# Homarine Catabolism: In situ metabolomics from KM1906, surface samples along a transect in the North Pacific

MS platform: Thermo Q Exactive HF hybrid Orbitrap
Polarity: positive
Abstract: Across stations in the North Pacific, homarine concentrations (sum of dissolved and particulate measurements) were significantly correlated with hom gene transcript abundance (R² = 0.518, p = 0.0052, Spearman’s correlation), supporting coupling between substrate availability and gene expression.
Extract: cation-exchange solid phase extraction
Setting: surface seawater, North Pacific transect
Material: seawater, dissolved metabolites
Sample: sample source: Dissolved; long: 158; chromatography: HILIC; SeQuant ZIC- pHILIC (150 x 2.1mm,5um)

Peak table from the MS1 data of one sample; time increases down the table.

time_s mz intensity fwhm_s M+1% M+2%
190 230.175 1.5e4 19 - -
191 319.055 1.5e4 35 - -
192 124.076 2.7e4 43 - -
192 264.160 1.9e4 44 - -
193 208.191 1.6e4 13 - -
193 416.374 1.5e4 33 - -
194 343.154 1.8e4 70 - -
194 437.346 1.7e4 7 - -
195 447.348 1.8e4 18 - -
195 73.040 1.5e4 13 - -
196 388.212 2.8e4 14 - -
196 246.243 1.9e4 67 - -
196 142.004 1.5e4 30 - -
197 160.097 1.9e4 41 - -
197 229.118 1.5e4 12 - -
198 84.058 3.1e4 140 - -
198 113.071 2.6e4 55 - -
198 415.829 2.2e4 8 - -
198 170.154 1.8e4 63 - -
198 438.905 1.7e4 9 - -
200 172.930 1.7e4 11 - -
200 213.114 1.6e4 20 - -
200 160.133 1.5e4 31 - -
201 278.212 1.7e4 35 - -
201 128.082 1.5e4 8 - -
202 338.056 1.6e4 35 - -
206 175.953 2.4e4 19 - -
206 273.254 2.3e4 172 - -
206 437.346 1.7e4 21 - -
206 270.038 1.5e4 14 - -
207 153.066 1.5e4 24 - -
207 275.278 1.4e4 37 - -
208 144.081 2.3e4 14 - -
208 120.081 1.8e4 30 - -
208 284.295 1.6e4 21 - -
208 136.062 1.5e4 18 - -
208 350.327 1.5e4 20 - -
209 96.056 4.6e4 15 - -
209 107.061 4.5e4 9 - -
209 85.051 3.3e4 7 - -
209 123.056 3.2e4 15 - -
209 108.045 1.6e4 25 - -
210 70.041 2.7e4 5 - -
210 122.024 2.4e4 14 - -
210 256.059 2.0e4 17 - -
210 113.079 1.5e4 18 - -
211 140.034 3.1e4 17 - -
211 174.033 2.0e4 18 - -
211 173.955 2.0e4 20 - -
212 150.113 5.5e4 18 - -
212 192.044 1.6e4 15 - -
213 112.112 1.6e4 67 - -
213 552.871 1.6e4 55 - -
214 212.165 1.8e4 21 - -
214 198.113 1.7e4 8 - -
214 60.058 1.7e4 86 - -
214 262.238 1.5e4 10 - -
215 130.006 3.0e4 21 - -
216 104.037 2.0e4 61 - -
216 318.300 1.6e4 102 - -
216 141.983 1.5e4 37 - -
217 216.879 2.2e4 17 - -
217 214.882 1.5e4 12 - -
217 128.144 2.4e4 41 - -
217 182.970 1.6e4 7 - -
217 198.149 1.6e4 63 - -
218 302.306 1.7e4 55 - -
218 228.123 1.5e4 48 - -
219 127.050 6.5e4 21 - -
219 394.353 1.6e4 17 - -
220 227.293 2.0e4 18 - -
220 251.985 1.9e4 93 - -
221 206.970 1.7e4 15 - -
221 217.118 1.6e4 11 - -
222 288.254 1.6e4 21 - -
223 339.088 2.3e4 27 - -
223 159.065 1.7e4 10 - -
223 356.280 1.6e4 25 - -
223 123.041 1.6e4 75 - -
223 72.045 1.6e4 28 - -
223 101.079 1.5e4 35 - -
224 121.040 3.5e4 30 - -
224 322.910 2.1e4 13 - -
224 138.033 2.0e4 21 - -
224 122.060 1.8e4 52 - -
224 193.095 1.7e4 64 - -
225 145.097 2.3e4 31 - -
225 213.065 1.6e4 38 - -
226 399.891 2.1e4 130 - -
226 142.996 1.5e4 11 - -
227 246.134 2.6e4 17 - -
227 140.082 1.8e4 78 - -
228 117.042 2.3e4 17 - -
228 233.186 2.1e4 31 - -
229 432.239 1.9e4 20 - -
229 158.081 1.5e4 50 - -
229 211.200 1.5e4 56 - -
230 159.999 5.3e4 21 - -
231 128.071 1.9e4 76 - -
231 227.201 1.8e4 72 - -
231 264.160 1.7e4 38 - -
231 425.267 1.6e4 9 - -
231 213.093 1.5e4 25 - -
232 157.170 1.7e4 19 - -
232 173.129 1.7e4 87 - -
232 184.083 1.7e4 12 - -
233 382.130 1.7e4 36 - -
233 148.035 1.5e4 11 - -
233 105.070 1.5e4 7 - -
233 216.160 1.5e4 29 - -
236 141.043 3.3e4 20 - -
236 165.139 1.9e4 95 - -
236 340.348 1.6e4 78 - -
237 202.032 1.5e4 21 - -
238 113.035 5.9e4 28 - -
238 141.066 4.6e4 27 - -
238 246.243 2.2e4 28 - -
238 334.310 1.6e4 29 - -
239 391.961 2.1e4 45 - -
239 160.097 1.8e4 69 - -
241 125.043 3.3e4 35 - -
241 184.038 1.6e4 44 - -
242 475.893 1.6e4 8 - -
244 338.056 3.8e4 10 - -
244 227.295 1.9e4 73 - -
244 302.306 1.8e4 77 - -
244 101.080 1.6e4 46 - -
244 284.295 1.6e4 21 - -
244 383.114 1.9e4 14 - -
244 152.128 1.7e4 18 - -
244 394.353 1.7e4 10 - -
245 492.324 5.7e4 271 - -
246 222.113 2.1e4 62 - -
247 115.087 1.9e4 30 - -
248 226.211 1.8e4 20 - -
249 218.936 2.3e4 50 - -
249 192.123 2.1e4 54 - -
249 78.956 1.9e4 16 - -
249 552.871 1.5e4 72 - -
251 497.970 1.7e4 9 - -
251 88.022 1.7e4 59 - -
253 134.097 1.9e4 6 - -
254 96.056 5.6e4 10 - -
254 120.056 4.3e4 7 - -
254 107.061 4.1e4 18 - -
254 261.144 2.0e4 58 - -
254 113.060 1.8e4 15 - -
254 108.045 1.7e4 14 - -
255 369.135 6.8e4 57 - -
255 112.051 5.1e4 36 - -
255 97.065 2.2e4 11 - -
255 493.328 2.1e4 101 - -
255 234.918 2.0e4 47 - -
255 120.081 2.0e4 20 - -
255 113.046 1.9e4 11 - -
255 144.081 1.8e4 18 - -
255 359.205 1.8e4 34 - -
255 268.155 1.5e4 16 - -
256 69.045 4.0e4 21 - -
256 160.023 1.7e4 79 - -
256 105.034 1.6e4 24 - -
256 306.181 1.5e4 9 - -
257 122.060 2.0e4 81 - -
257 133.064 1.5e4 14 - -
258 246.243 2.0e4 15 - -
258 70.041 1.9e4 13 - -
258 149.014 1.7e4 87 - -
258 319.055 1.7e4 43 - -
259 68.050 2.4e4 156 - -
259 304.248 1.6e4 16 - -
259 219.134 2.8e4 22 - -
259 354.994 2.0e4 26 - -
259 181.015 2.0e4 34 - -
259 152.034 1.7e4 21 - -
259 432.239 1.5e4 20 - -
260 143.054 4.0e4 23 - -
260 140.034 2.6e4 27 - -
260 196.091 1.9e4 47 - -
260 259.169 1.8e4 12 - -
261 278.903 2.4e4 47 - -
261 180.102 1.8e4 57 - -
262 142.004 2.0e4 118 - -
262 95.019 1.6e4 64 - -
263 82.066 1.7e4 25 - -
263 240.918 1.5e4 22 - -
264 77.039 2.1e4 15 - -
264 339.088 2.0e4 52 - -
265 139.050 7.3e4 35 - -
265 170.045 4.5e4 20 - -
265 153.077 1.6e4 52 - -
265 385.157 1.4e4 7 - -
266 350.327 1.5e4 17 - -
267 186.113 1.7e4 12 - -
267 391.961 1.7e4 21 - -
267 288.254 1.6e4 19 - -
267 399.395 1.5e4 18 - -
268 405.135 6.7e4 30 - -
268 160.133 1.8e4 34 - -
268 198.149 1.5e4 45 - -
268 415.211 1.4e4 7 - -
270 227.288 2.0e4 26 - -
270 246.243 1.9e4 5 - -
270 709.516 1.9e4 35 - -
270 316.188 1.6e4 16 - -
270 154.050 1.5e4 16 - -
271 208.170 1.8e4 30 - -
271 194.998 1.5e4 31 - -
272 107.086 1.6e4 15 - -
272 128.071 1.6e4 20 - -
272 211.200 1.6e4 59 - -
272 533.280 1.5e4 31 - -
272 104.037 1.7e4 11 - -
272 78.956 1.6e4 13 - -
272 198.113 1.5e4 46 - -
273 371.327 1.5e4 34 - -
274 218.073 2.0e4 40 - -
274 65.027 1.8e4 46 - -
275 99.081 2.2e4 18 - -
275 265.177 1.7e4 23 - -
275 399.891 1.6e4 33 - -
275 97.065 1.5e4 37 - -
276 117.111 4.3e4 18 - -
277 140.071 4.6e4 33 - -
277 142.086 1.7e4 47 - -
277 306.181 1.5e4 22 - -
278 273.089 7.6e4 33 - -
278 357.099 2.8e4 74 - -
278 117.139 2.4e4 8 - -
278 170.154 2.0e4 52 - -
278 343.154 1.7e4 43 - -
278 432.238 1.5e4 19 - -
278 162.984 1.5e4 7 - -
278 155.107 1.5e4 18 - -
279 340.348 2.1e4 61 - -
279 268.104 1.8e4 7 - -
279 166.975 1.6e4 62 - -
279 148.034 1.5e4 15 - -
280 297.042 2.5e4 17 - -
280 89.060 1.8e4 14 - -
280 134.118 1.8e4 39 - -
281 246.134 2.4e4 38 - -
281 425.267 1.9e4 49 - -
281 213.093 1.5e4 39 - -
282 401.887 1.7e4 158 - -
282 366.373 1.6e4 14 - -
283 187.999 2.0e4 22 - -
283 157.097 1.6e4 46 - -
283 168.158 1.5e4 34 - -
284 141.113 4.6e4 11 - -
284 183.169 2.5e4 197 - -
284 416.373 1.9e4 24 - -
284 107.086 1.7e4 16 - -
284 169.122 1.7e4 47 - -
285 84.058 2.7e4 5 - -
285 360.180 2.5e4 28 - -
285 359.205 1.6e4 22 - -
285 97.042 2.1e4 30 - -
285 227.201 1.5e4 18 - -
285 278.212 1.5e4 38 - -
287 141.047 3.5e4 31 - -
287 356.280 2.0e4 48 - -
287 150.085 1.7e4 39 - -
287 246.243 1.6e4 46 - -
287 391.961 1.5e4 42 - -
289 208.935 2.0e4 65 - -
289 288.253 1.6e4 42 - -
289 273.976 1.6e4 26 - -
289 140.082 1.6e4 7 - -
289 482.406 1.4e4 72 - -
290 126.066 2.2e4 28 - -
290 316.285 2.0e4 36 - -
290 382.130 1.8e4 34 - -
290 322.910 1.7e4 11 - -
291 163.050 3.1e4 44 - -
293 243.207 1.9e4 75 - -
294 227.287 1.6e4 7 - -
294 259.170 1.5e4 19 - -
295 136.062 5.0e4 36 - -
295 334.311 1.8e4 52 - -
296 183.186 1.9e4 32 - -
296 184.038 1.8e4 32 - -
296 105.034 1.6e4 14 - -
296 101.079 1.5e4 30 - -
296 139.075 1.5e4 7 - -
296 258.279 1.5e4 14 - -
296 186.113 1.4e4 24 - -
297 185.184 1.5e4 17 - -
298 181.122 1.9e4 45 - -
298 95.019 1.6e4 20 - -
299 209.013 2.0e4 71 - -
299 172.170 1.5e4 6 - -
299 415.212 1.6e4 14 - -
299 166.086 1.5e4 25 - -
300 141.114 7.6e4 32 - -
300 196.957 5.1e4 22 - -
300 114.067 2.7e4 39 - -
300 288.113 2.4e4 21 - -
300 153.091 1.7e4 28 - -
301 153.077 1.5e4 23 - -
302 460.270 1.9e4 49 - -
302 193.095 1.7e4 20 - -
302 537.165 1.6e4 8 - -
304 200.128 1.5e4 23 - -
306 521.359 4.8e4 31 - -
306 151.009 1.9e4 20 - -
306 133.064 1.7e4 13 - -
306 181.014 1.6e4 25 - -
306 359.205 1.5e4 7 - -
307 428.276 2.1e4 181 - -
308 194.959 4.9e4 23 - -
308 485.866 1.7e4 21 - -
308 192.123 1.5e4 14 - -
309 319.055 4.7e4 45 - -
309 456.884 2.1e4 34 - -
310 216.020 5.2e4 24 - -
310 262.172 3.6e4 13 - -
310 100.040 2.4e4 40 - -
311 91.124 2.5e4 19 - -
312 409.052 2.2e4 15 - -
312 570.843 1.8e4 17 - -
312 602.083 1.7e4 19 - -
312 284.295 1.5e4 45 - -
313 275.176 1.5e4 6 - -
313 129.139 1.4e4 27 - -
313 257.153 7.8e4 23 - -
313 116.053 2.6e4 73 - -
313 482.405 1.6e4 19 - -
313 625.159 1.5e4 16 - -
313 182.082 1.4e4 6 - -
314 131.043 5.1e4 29 - -
314 300.998 4.7e4 26 - -
314 148.993 4.5e4 40 - -
314 315.301 4.0e4 126 - -
314 180.102 2.1e4 12 - -
314 385.976 2.1e4 21 - -
314 438.379 2.0e4 16 - -
314 251.985 1.8e4 75 - -
314 210.029 1.7e4 6 - -
314 394.353 1.7e4 15 - -
315 85.051 6.0e4 9 - -
315 96.056 5.8e4 16 - -
315 120.056 5.5e4 6 - -
315 107.061 4.1e4 11 - -
315 137.057 3.6e4 8 - -
315 226.053 3.3e4 24 - -
315 106.066 2.6e4 7 - -
315 113.046 2.5e4 6 - -
315 70.041 2.4e4 15 - -
315 120.081 2.4e4 4 - -
315 121.051 2.0e4 5 - -
315 134.097 1.6e4 6 - -
315 73.040 1.6e4 26 - -
316 336.326 5.0e4 257 - -
316 277.922 5.0e4 36 - -
316 69.045 4.7e4 16 - -
316 427.108 2.8e4 34 - -
316 450.185 2.2e4 22 - -
316 437.346 1.6e4 7 - -
317 84.057 2.8e4 36 - -
317 262.144 2.3e4 15 - -
317 343.154 2.2e4 23 - -
317 251.223 2.1e4 6 - -
318 98.090 3.2e4 6 - -
318 338.056 2.0e4 39 - -
318 474.894 1.9e4 13 - -
318 122.072 1.5e4 5 - -
319 192.945 6.1e4 34 - -
319 536.166 2.7e4 21 - -
319 117.066 2.7e4 27 - -
319 124.039 2.6e4 19 - -
319 316.285 2.0e4 15 - -
319 112.112 1.9e4 12 - -
319 517.106 1.9e4 20 - -
320 312.230 4.4e4 31 - -
320 191.111 3.3e4 23 - -
320 77.039 2.7e4 50 - -
320 165.139 2.7e4 14 - -
320 160.133 2.2e4 15 - -
320 304.249 1.9e4 10 - -
320 239.096 1.8e4 21 - -
320 141.983 1.8e4 42 - -
320 447.347 1.8e4 38 - -
320 173.129 1.7e4 52 - -
320 105.034 1.7e4 12 - -
320 255.075 1.7e4 5 - -
321 123.056 3.2e4 17 - -
321 339.088 2.4e4 11 - -
321 234.134 2.2e4 30 - -
321 199.049 2.1e4 16 - -
321 199.054 2.1e4 32 - -
321 227.201 1.7e4 18 - -
321 160.097 1.5e4 47 - -
322 399.109 4.9e4 43 - -
322 208.127 4.4e4 91 - -
322 211.108 4.1e4 20 - -
322 227.288 3.3e4 10 - -
322 97.051 2.9e4 37 - -
322 84.058 2.6e4 22 - -
322 475.298 2.4e4 25 - -
322 362.900 2.2e4 34 - -
